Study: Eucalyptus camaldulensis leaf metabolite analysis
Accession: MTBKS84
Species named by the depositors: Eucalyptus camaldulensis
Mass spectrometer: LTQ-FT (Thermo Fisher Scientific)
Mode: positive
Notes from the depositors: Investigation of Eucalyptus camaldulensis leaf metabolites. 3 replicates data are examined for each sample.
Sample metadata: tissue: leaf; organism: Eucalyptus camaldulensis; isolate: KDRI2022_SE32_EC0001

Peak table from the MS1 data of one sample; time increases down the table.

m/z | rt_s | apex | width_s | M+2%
537.270 | 2207 | 6.4e4 | 9 | -
870.434 | 2207 | 4.8e4 | 7 | -
875.390 | 2207 | 4.7e4 | 7 | -
652.224 | 2207 | 3.0e4 | 11 | -
572.285 | 2207 | 2.8e4 | 11 | -
577.240 | 2207 | 2.1e4 | 7 | -
547.253 | 2207 | 2.1e4 | 13 | -
1124.650 | 2207 | 1.2e4 | 38 | -
977.404 | 2208 | 6.5e4 | 8 | -
977.341 | 2208 | 1.5e4 | 7 | -
977.379 | 2208 | 1.5e4 | 8 | -
271.188 | 2208 | 1.5e4 | 18 | -
627.263 | 2208 | 1.1e4 | 12 | -
499.291 | 2210 | 5.3e4 | 12 | -
655.167 | 2210 | 3.8e4 | 8 | -
521.272 | 2210 | 2.0e4 | 16 | -
907.418 | 2210 | 1.3e4 | 10 | -
461.236 | 2212 | 6.2e4 | 16 | -
532.239 | 2212 | 5.9e4 | 8 | -
632.235 | 2212 | 4.9e4 | 9 | -
615.182 | 2212 | 4.9e4 | 9 | -
729.262 | 2212 | 3.9e4 | 10 | -
537.195 | 2212 | 3.5e4 | 7 | -
515.213 | 2212 | 2.6e4 | 9 | -
637.190 | 2214 | 5.8e4 | 9 | -
456.281 | 2214 | 4.7e4 | 18 | -
673.183 | 2214 | 3.5e4 | 7 | -
515.286 | 2214 | 3.5e4 | 16 | -
533.268 | 2214 | 3.2e4 | 5 | -
673.203 | 2214 | 2.3e4 | 7 | -
793.331 | 2214 | 2.2e4 | 12 | -
507.353 | 2214 | 2.0e4 | 9 | -
475.254 | 2214 | 1.7e4 | 10 | -
615.221 | 2214 | 1.4e4 | 9 | -
266.232 | 2214 | 1.3e4 | 9 | -
461.222 | 2214 | 1.2e4 | 16 | -
528.283 | 2215 | 1.8e4 | 10 | -
271.188 | 2215 | 1.4e4 | 7 | -
492.281 | 2217 | 5.6e4 | 12 | -
497.236 | 2217 | 5.4e4 | 12 | -
532.312 | 2217 | 4.8e4 | 14 | -
308.002 | 2217 | 4.3e4 | 9 | -
535.218 | 2217 | 3.9e4 | 10 | -
538.272 | 2217 | 2.5e4 | 19 | -
266.629 | 2217 | 1.9e4 | 7 | -
610.212 | 2217 | 1.5e4 | 35 | -
497.274 | 2217 | 1.1e4 | 12 | -
541.226 | 2217 | 1.1e4 | 12 | -
492.264 | 2217 | 1.1e4 | 7 | -
639.273 | 2219 | 1.8e4 | 16 | -
609.231 | 2219 | 1.5e4 | 9 | -
729.310 | 2219 | 1.5e4 | 11 | -
625.156 | 2220 | 4.1e4 | 9 | -
379.039 | 2220 | 2.9e4 | 37 | -
271.188 | 2220 | 1.5e4 | 32 | -
521.239 | 2220 | 1.3e4 | 14 | -
479.192 | 2222 | 5.0e4 | 13 | -
540.281 | 2222 | 3.2e4 | 9 | -
545.236 | 2222 | 2.9e4 | 9 | -
497.186 | 2222 | 2.6e4 | 13 | -
519.166 | 2222 | 1.6e4 | 7 | -
599.213 | 2222 | 1.5e4 | 9 | -
499.254 | 2222 | 1.3e4 | 7 | -
514.211 | 2222 | 1.3e4 | 7 | -
667.389 | 2222 | 1.2e4 | 15 | -
540.947 | 2222 | 1.1e4 | 16 | -
509.369 | 2222 | 1.1e4 | 10 | -
380.032 | 2224 | 5.9e4 | 14 | -
561.161 | 2224 | 3.4e4 | 7 | -
378.032 | 2224 | 2.9e4 | 58 | -
570.255 | 2224 | 1.6e4 | 10 | -
575.210 | 2224 | 1.3e4 | 13 | -
612.235 | 2224 | 1.1e4 | 18 | -
552.375 | 2224 | 1.1e4 | 14 | -
657.276 | 2226 | 4.2e4 | 6 | -
557.330 | 2226 | 4.1e4 | 30 | -
631.203 | 2226 | 3.6e4 | 8 | -
481.171 | 2226 | 2.5e4 | 23 | -
744.309 | 2226 | 2.2e4 | 7 | -
634.344 | 2226 | 2.1e4 | 20 | -
609.294 | 2226 | 2.1e4 | 24 | -
639.264 | 2226 | 1.8e4 | 9 | -
511.276 | 2226 | 1.5e4 | 19 | -
309.991 | 2226 | 1.2e4 | 69 | -
749.264 | 2226 | 1.1e4 | 10 | -
620.292 | 2228 | 5.9e4 | 8 | -
617.317 | 2228 | 5.1e4 | 18 | -
679.258 | 2228 | 4.2e4 | 8 | -
635.198 | 2228 | 3.0e4 | 6 | -
709.272 | 2228 | 2.4e4 | 10 | -
495.223 | 2228 | 2.3e4 | 6 | -
649.214 | 2228 | 2.2e4 | 8 | -
565.213 | 2228 | 2.0e4 | 8 | -
674.272 | 2228 | 1.5e4 | 10 | -
512.250 | 2228 | 1.3e4 | 12 | -
612.209 | 2228 | 1.2e4 | 82 | -
1126.689 | 2228 | 1.2e4 | 17 | -
1032.557 | 2229 | 1.2e4 | 6 | -
505.265 | 2231 | 5.9e4 | 11 | -
311.149 | 2231 | 5.1e4 | 10 | -
261.145 | 2231 | 4.4e4 | 4 | -
1009.524 | 2231 | 4.2e4 | 6 | -
263.623 | 2231 | 3.9e4 | 8 | -
263.618 | 2231 | 3.5e4 | 8 | -
261.141 | 2231 | 3.3e4 | 8 | -
589.217 | 2231 | 2.0e4 | 8 | -
236.184 | 2231 | 1.9e4 | 39 | -
243.623 | 2231 | 1.8e4 | 6 | -
706.344 | 2231 | 1.5e4 | 11 | -
549.229 | 2231 | 1.3e4 | 8 | -
561.841 | 2231 | 1.2e4 | 21 | -
487.238 | 2232 | 6.3e4 | 8 | -
535.218 | 2232 | 6.1e4 | 11 | -
553.229 | 2232 | 5.5e4 | 13 | -
261.146 | 2232 | 3.2e4 | 10 | -
1113.540 | 2232 | 2.2e4 | 8 | -
243.628 | 2232 | 1.8e4 | 8 | -
511.218 | 2232 | 1.6e4 | 7 | -
261.148 | 2232 | 1.4e4 | 10 | -
263.626 | 2232 | 1.3e4 | 8 | -
891.385 | 2233 | 4.9e4 | 8 | -
886.430 | 2233 | 4.2e4 | 7 | -
420.296 | 2233 | 3.2e4 | 7 | -
851.409 | 2233 | 3.1e4 | 10 | -
611.232 | 2233 | 3.0e4 | 10 | -
606.276 | 2233 | 1.9e4 | 10 | -
541.299 | 2233 | 1.4e4 | 21 | -
461.236 | 2236 | 5.8e4 | 8 | -
529.335 | 2236 | 1.4e4 | 13 | -
579.244 | 2237 | 5.8e4 | 7 | -
556.240 | 2237 | 5.5e4 | 7 | -
758.324 | 2237 | 4.4e4 | 7 | -
561.195 | 2237 | 3.2e4 | 7 | -
260.599 | 2239 | 4.6e4 | 13 | -
758.285 | 2239 | 1.1e4 | 6 | -
509.273 | 2240 | 2.5e4 | 9 | -
260.603 | 2242 | 6.5e4 | 11 | -
1041.326 | 2242 | 6.3e4 | 6 | -
551.283 | 2242 | 5.0e4 | 8 | -
260.594 | 2242 | 3.8e4 | 6 | -
261.098 | 2242 | 3.8e4 | 6 | -
1129.478 | 2242 | 3.7e4 | 9 | -
1185.478 | 2242 | 3.6e4 | 6 | -
682.308 | 2242 | 3.3e4 | 9 | -
260.605 | 2242 | 3.2e4 | 11 | -
543.164 | 2242 | 3.1e4 | 9 | -
503.174 | 2242 | 3.1e4 | 11 | -
347.169 | 2242 | 2.3e4 | 10 | -
516.317 | 2242 | 2.2e4 | 17 | -
646.182 | 2242 | 2.1e4 | 13 | -
495.257 | 2242 | 1.9e4 | 9 | -
687.264 | 2242 | 1.9e4 | 11 | -
1071.016 | 2242 | 1.5e4 | 8 | -
520.680 | 2242 | 1.4e4 | 4 | -
249.206 | 2242 | 1.4e4 | 32 | -
380.033 | 2243 | 6.2e4 | 17 | -
1033.395 | 2243 | 4.7e4 | 8 | -
261.103 | 2243 | 4.6e4 | 8 | -
643.371 | 2243 | 4.3e4 | 6 | -
378.025 | 2243 | 4.1e4 | 884 | -
260.593 | 2243 | 4.0e4 | 11 | -
536.210 | 2243 | 4.0e4 | 6 | -
1050.493 | 2243 | 3.0e4 | 6 | -
469.354 | 2243 | 2.6e4 | 44 | -
1055.375 | 2243 | 2.0e4 | 8 | -
261.101 | 2243 | 2.0e4 | 9 | -
499.181 | 2243 | 1.3e4 | 9 | -
269.809 | 2243 | 1.2e4 | 8 | -
620.264 | 2243 | 1.2e4 | 16 | -
267.619 | 2243 | 1.1e4 | 10 | -
311.149 | 2245 | 6.5e4 | 8 | -
513.280 | 2245 | 5.6e4 | 7 | -
495.259 | 2245 | 5.5e4 | 7 | -
535.244 | 2245 | 4.9e4 | 7 | -
1047.442 | 2245 | 4.5e4 | 9 | -
1042.488 | 2245 | 4.3e4 | 9 | -
423.188 | 2245 | 3.6e4 | 7 | -
265.147 | 2245 | 3.0e4 | 8 | -
1055.419 | 2245 | 2.1e4 | 8 | -
347.162 | 2245 | 1.8e4 | 9 | -
521.260 | 2245 | 1.6e4 | 5 | -
805.331 | 2247 | 6.8e4 | 11 | -
513.252 | 2247 | 6.2e4 | 11 | -
532.243 | 2247 | 5.6e4 | 7 | -
657.313 | 2247 | 4.4e4 | 9 | -
841.376 | 2247 | 4.1e4 | 7 | -
841.406 | 2247 | 3.8e4 | 7 | -
1121.545 | 2247 | 3.7e4 | 9 | -
823.413 | 2247 | 2.2e4 | 7 | -
317.139 | 2247 | 1.9e4 | 11 | -
311.995 | 2247 | 1.9e4 | 35 | -
329.157 | 2247 | 1.9e4 | 11 | -
769.426 | 2247 | 1.7e4 | 7 | -
521.281 | 2247 | 1.7e4 | 7 | -
311.142 | 2247 | 1.6e4 | 15 | -
1221.549 | 2248 | 6.1e4 | 7 | -
265.150 | 2248 | 5.8e4 | 11 | -
265.143 | 2248 | 3.9e4 | 14 | -
329.152 | 2248 | 2.3e4 | 11 | -
1067.051 | 2248 | 2.2e4 | 12 | -
597.223 | 2248 | 1.9e4 | 7 | -
530.264 | 2248 | 1.7e4 | 7 | -
265.140 | 2248 | 1.5e4 | 12 | -
669.291 | 2251 | 5.0e4 | 8 | -
704.295 | 2251 | 4.5e4 | 8 | -
709.250 | 2251 | 4.0e4 | 6 | -
701.243 | 2251 | 4.0e4 | 8 | -
704.317 | 2251 | 3.8e4 | 11 | -
619.260 | 2251 | 3.4e4 | 13 | -
555.315 | 2251 | 3.4e4 | 18 | -
687.271 | 2251 | 2.9e4 | 9 | -
679.260 | 2251 | 2.9e4 | 8 | -
379.039 | 2251 | 2.0e4 | 11 | -
696.287 | 2251 | 1.9e4 | 8 | -
633.265 | 2251 | 1.6e4 | 10 | -
532.312 | 2251 | 1.2e4 | 16 | -
514.229 | 2251 | 1.1e4 | 8 | -
497.185 | 2252 | 2.4e4 | 8 | -
641.242 | 2252 | 2.3e4 | 13 | -
655.275 | 2252 | 1.8e4 | 8 | -
636.287 | 2252 | 1.4e4 | 7 | -
625.248 | 2256 | 2.6e4 | 5 | -
507.353 | 2256 | 1.5e4 | 12 | -
843.456 | 2256 | 1.5e4 | 46 | -
609.231 | 2256 | 1.2e4 | 10 | -
656.328 | 2258 | 4.9e4 | 7 | -
456.281 | 2258 | 3.3e4 | 11 | -
533.273 | 2258 | 3.3e4 | 7 | -
764.408 | 2258 | 2.0e4 | 5 | -
539.249 | 2258 | 1.9e4 | 8 | -
640.304 | 2258 | 1.1e4 | 10 | -
563.249 | 2260 | 4.7e4 | 8 | -
727.282 | 2260 | 1.8e4 | 8 | -
610.274 | 2260 | 1.5e4 | 14 | -
521.272 | 2262 | 6.8e4 | 6 | -
549.234 | 2262 | 5.1e4 | 10 | -
697.342 | 2262 | 4.1e4 | 11 | -
615.198 | 2262 | 2.4e4 | 11 | -
307.994 | 2262 | 1.9e4 | 160 | -
629.279 | 2262 | 1.2e4 | 13 | -
637.190 | 2264 | 3.6e4 | 11 | -
692.387 | 2264 | 3.1e4 | 11 | -
329.160 | 2264 | 2.9e4 | 11 | -
639.338 | 2264 | 2.7e4 | 11 | -
638.287 | 2264 | 1.5e4 | 35 | -
308.001 | 2267 | 6.1e4 | 35 | -
522.276 | 2267 | 3.8e4 | 15 | -
583.243 | 2267 | 3.4e4 | 9 | -
516.299 | 2267 | 2.7e4 | 11 | -
506.297 | 2267 | 2.6e4 | 7 | -
589.260 | 2267 | 2.3e4 | 13 | -
521.254 | 2267 | 2.3e4 | 9 | -
709.271 | 2267 | 2.3e4 | 13 | -
561.234 | 2267 | 2.2e4 | 17 | -
724.412 | 2267 | 1.9e4 | 11 | -
547.218 | 2269 | 6.2e4 | 13 | -
744.308 | 2269 | 5.0e4 | 11 | -
538.265 | 2269 | 4.7e4 | 9 | -
511.218 | 2269 | 2.9e4 | 11 | -
487.291 | 2269 | 2.8e4 | 14 | -
758.324 | 2269 | 2.1e4 | 22 | -
633.266 | 2269 | 2.1e4 | 9 | -
749.265 | 2269 | 2.0e4 | 9 | -
509.266 | 2269 | 1.5e4 | 8 | -
578.318 | 2269 | 1.4e4 | 12 | -
744.271 | 2269 | 1.4e4 | 9 | -
615.302 | 2269 | 1.3e4 | 22 | -
610.275 | 2269 | 1.2e4 | 16 | -
744.294 | 2269 | 1.2e4 | 15 | -
763.280 | 2269 | 1.1e4 | 19 | -
504.300 | 2269 | 1.1e4 | 10 | -
543.221 | 2271 | 1.9e4 | 17 | -
659.272 | 2273 | 4.1e4 | 14 | -
540.947 | 2273 | 1.3e4 | 22 | -
380.032 | 2275 | 5.6e4 | 36 | -
637.284 | 2275 | 5.0e4 | 30 | -
420.296 | 2275 | 4.0e4 | 7 | -
674.303 | 2275 | 2.8e4 | 7 | -
379.039 | 2275 | 2.5e4 | 31 | -
236.184 | 2275 | 2.5e4 | 53 | -
1119.727 | 2275 | 2.0e4 | 40 | -
632.328 | 2275 | 1.9e4 | 27 | -
701.243 | 2275 | 1.1e4 | 10 | -
592.297 | 2275 | 1.1e4 | 7 | -
639.265 | 2275 | 1.1e4 | 9 | -
271.188 | 2276 | 1.6e4 | 29 | -
723.287 | 2276 | 1.2e4 | 12 | -
764.407 | 2276 | 1.2e4 | 12 | -
304.641 | 2276 | 1.1e4 | 65 | -
333.131 | 2278 | 1.9e4 | 7 | -
769.363 | 2278 | 1.4e4 | 8 | -
575.249 | 2278 | 1.3e4 | 8 | -
385.140 | 2278 | 1.2e4 | 7 | -
385.150 | 2280 | 6.6e4 | 8 | -
475.252 | 2280 | 1.4e4 | 18 | -
309.998 | 2283 | 5.0e4 | 62 | -
553.228 | 2283 | 1.5e4 | 12 | -
710.433 | 2283 | 1.3e4 | 7 | -
575.210 | 2283 | 1.1e4 | 8 | -
271.188 | 2285 | 1.6e4 | 35 | -
533.272 | 2286 | 2.4e4 | 9 | -
497.239 | 2286 | 2.2e4 | 8 | -
311.995 | 2286 | 1.6e4 | 43 | -
528.317 | 2286 | 1.4e4 | 7 | -
380.032 | 2288 | 6.0e4 | 16 | -
377.042 | 2288 | 4.1e4 | 36 | -
469.354 | 2288 | 2.0e4 | 28 | -
795.308 | 2288 | 1.3e4 | 9 | -
607.346 | 2290 | 2.9e4 | 15 | -
474.151 | 2290 | 1.2e4 | 7 | -
602.390 | 2292 | 4.9e4 | 14 | -
543.164 | 2293 | 5.9e4 | 9 | -
260.603 | 2293 | 4.6e4 | 9 | -
543.177 | 2293 | 4.4e4 | 9 | -
260.606 | 2293 | 2.4e4 | 7 | -
261.098 | 2293 | 2.0e4 | 7 | -
271.592 | 2293 | 1.5e4 | 7 | -
260.600 | 2295 | 4.0e4 | 9 | -
605.155 | 2295 | 3.6e4 | 9 | -
1129.477 | 2295 | 3.6e4 | 9 | -
1055.414 | 2295 | 3.3e4 | 9 | -
708.369 | 2295 | 2.6e4 | 9 | -
503.185 | 2295 | 2.3e4 | 9 | -
260.594 | 2295 | 2.1e4 | 11 | -
521.171 | 2295 | 2.0e4 | 9 | -
271.587 | 2295 | 1.8e4 | 11 | -
267.604 | 2295 | 1.4e4 | 12 | -
704.329 | 2297 | 5.4e4 | 9 | -
655.333 | 2297 | 4.1e4 | 11 | -
661.284 | 2297 | 3.9e4 | 9 | -
709.284 | 2297 | 3.5e4 | 11 | -
713.302 | 2297 | 3.4e4 | 9 | -
713.323 | 2297 | 2.9e4 | 11 | -
708.347 | 2297 | 2.6e4 | 7 | -
673.344 | 2297 | 2.6e4 | 7 | -
656.328 | 2297 | 2.5e4 | 11 | -
1077.397 | 2297 | 1.7e4 | 9 | -
356.668 | 2297 | 1.1e4 | 7 | -
557.200 | 2299 | 4.8e4 | 9 | -
517.207 | 2299 | 2.5e4 | 9 | -
267.605 | 2299 | 1.9e4 | 9 | -
267.610 | 2299 | 1.4e4 | 7 | -
558.292 | 2299 | 1.3e4 | 16 | -
535.252 | 2300 | 5.1e4 | 9 | -
745.363 | 2300 | 5.0e4 | 11 | -
740.408 | 2300 | 4.1e4 | 14 | -
673.183 | 2300 | 3.5e4 | 9 | -
631.176 | 2300 | 3.0e4 | 10 | -
535.210 | 2300 | 3.0e4 | 11 | -
573.268 | 2300 | 2.8e4 | 7 | -
568.312 | 2300 | 2.7e4 | 16 | -
635.268 | 2300 | 2.1e4 | 10 | -
745.325 | 2300 | 1.3e4 | 9 | -
513.270 | 2300 | 1.2e4 | 7 | -
237.112 | 2302 | 2.0e4 | 8 | -
781.293 | 2302 | 1.7e4 | 9 | -
563.246 | 2304 | 1.7e4 | 17 | -
237.110 | 2304 | 1.1e4 | 8 | -
380.032 | 2308 | 4.9e4 | 15 | -
675.304 | 2308 | 2.1e4 | 5 | -
581.260 | 2308 | 1.1e4 | 12 | -
538.265 | 2311 | 1.6e4 | 6 | -
1013.366 | 2311 | 1.2e4 | 9 | -
563.176 | 2313 | 3.0e4 | 9 | -
379.039 | 2313 | 2.4e4 | 9 | -
480.191 | 2313 | 2.0e4 | 4 | -
609.218 | 2313 | 1.9e4 | 9 | -
281.619 | 2314 | 2.4e4 | 6 | -
1123.648 | 2314 | 2.4e4 | 234 | -
811.404 | 2314 | 2.2e4 | 48 | -
359.752 | 2314 | 1.1e4 | 7 | -
643.277 | 2316 | 3.8e4 | 10 | -
479.173 | 2317 | 3.4e4 | 12 | -
377.042 | 2317 | 3.2e4 | 6 | -
281.625 | 2317 | 2.8e4 | 10 | -
935.390 | 2317 | 2.3e4 | 6 | -
474.219 | 2317 | 2.1e4 | 9 | -
281.627 | 2317 | 1.4e4 | 9 | -
545.239 | 2317 | 1.3e4 | 9 | -
1125.492 | 2317 | 1.3e4 | 7 | -
619.294 | 2317 | 1.1e4 | 12 | -
457.207 | 2318 | 3.6e4 | 7 | -
854.440 | 2318 | 3.6e4 | 16 | -
859.395 | 2318 | 2.3e4 | 16 | -
295.154 | 2318 | 1.6e4 | 9 | -
470.357 | 2318 | 1.2e4 | 15 | -
756.402 | 2323 | 1.8e4 | 13 | -
633.292 | 2323 | 1.4e4 | 10 | -
623.304 | 2325 | 6.1e4 | 22 | 10
645.293 | 2325 | 3.8e4 | 7 | -
917.343 | 2325 | 1.9e4 | 7 | -
761.358 | 2325 | 1.9e4 | 13 | -
643.371 | 2325 | 1.9e4 | 11 | -
733.308 | 2325 | 1.9e4 | 7 | -
912.388 | 2325 | 1.8e4 | 7 | -
877.299 | 2325 | 1.6e4 | 12 | -
585.197 | 2325 | 1.5e4 | 8 | -
895.361 | 2325 | 1.5e4 | 8 | -
509.272 | 2325 | 1.2e4 | 7 | -
671.328 | 2327 | 4.7e4 | 9 | -
